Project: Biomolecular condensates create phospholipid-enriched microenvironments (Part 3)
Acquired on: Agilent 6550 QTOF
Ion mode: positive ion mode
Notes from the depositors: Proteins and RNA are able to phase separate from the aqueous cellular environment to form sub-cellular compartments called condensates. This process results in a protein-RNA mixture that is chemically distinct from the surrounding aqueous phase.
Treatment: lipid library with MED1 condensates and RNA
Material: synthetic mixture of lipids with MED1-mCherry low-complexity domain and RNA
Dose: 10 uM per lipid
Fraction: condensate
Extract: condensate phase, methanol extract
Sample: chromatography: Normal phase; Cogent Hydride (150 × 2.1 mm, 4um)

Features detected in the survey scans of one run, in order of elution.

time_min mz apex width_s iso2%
3.92 340.233 3.8e4 28 -
3.92 328.233 2.4e4 16 -
3.92 447.263 1.6e4 10 -
3.94 344.210 4.5e4 25 -
3.97 992.746 6.0e4 30 -
4.04 505.391 2.2e4 19 -
4.04 634.438 1.9e4 16 -
4.12 331.260 2.0e4 23 -
4.14 89.071 2.5e4 105 -
4.15 238.116 3.4e4 158 -
4.15 576.396 2.5e4 23 -
4.15 291.264 1.7e4 11 -
4.17 402.270 6.1e4 43 -
4.17 219.175 2.8e4 74 -
4.17 295.198 2.5e4 14 -
4.18 964.714 3.0e4 28 -
4.24 518.354 3.7e4 26 -
4.24 149.023 1.8e4 11 -
4.25 166.098 1.7e4 6 -
4.27 470.297 6.1e4 10 -
4.27 237.222 2.1e4 25 -
4.27 190.091 2.0e4 76 -
4.28 198.149 2.1e4 47 -
4.30 260.166 3.8e4 123 -
4.30 922.667 3.5e4 52 -
4.32 194.103 2.9e4 11 -
4.32 292.191 1.8e4 19 -
4.33 209.118 3.1e4 86 -
4.35 460.312 4.7e4 26 -
4.35 398.275 2.2e4 16 -
4.35 323.205 2.0e4 15 -
4.37 456.317 2.1e4 20 -
4.38 490.286 5.0e4 49 -
4.42 374.239 3.4e4 61 -
4.42 122.096 1.9e4 37 -
4.48 154.054 3.0e4 20 -
4.52 388.236 4.4e4 26 -
4.53 206.139 2.2e4 11 -
4.55 527.404 3.1e4 41 -
4.60 365.158 1.7e4 9 -
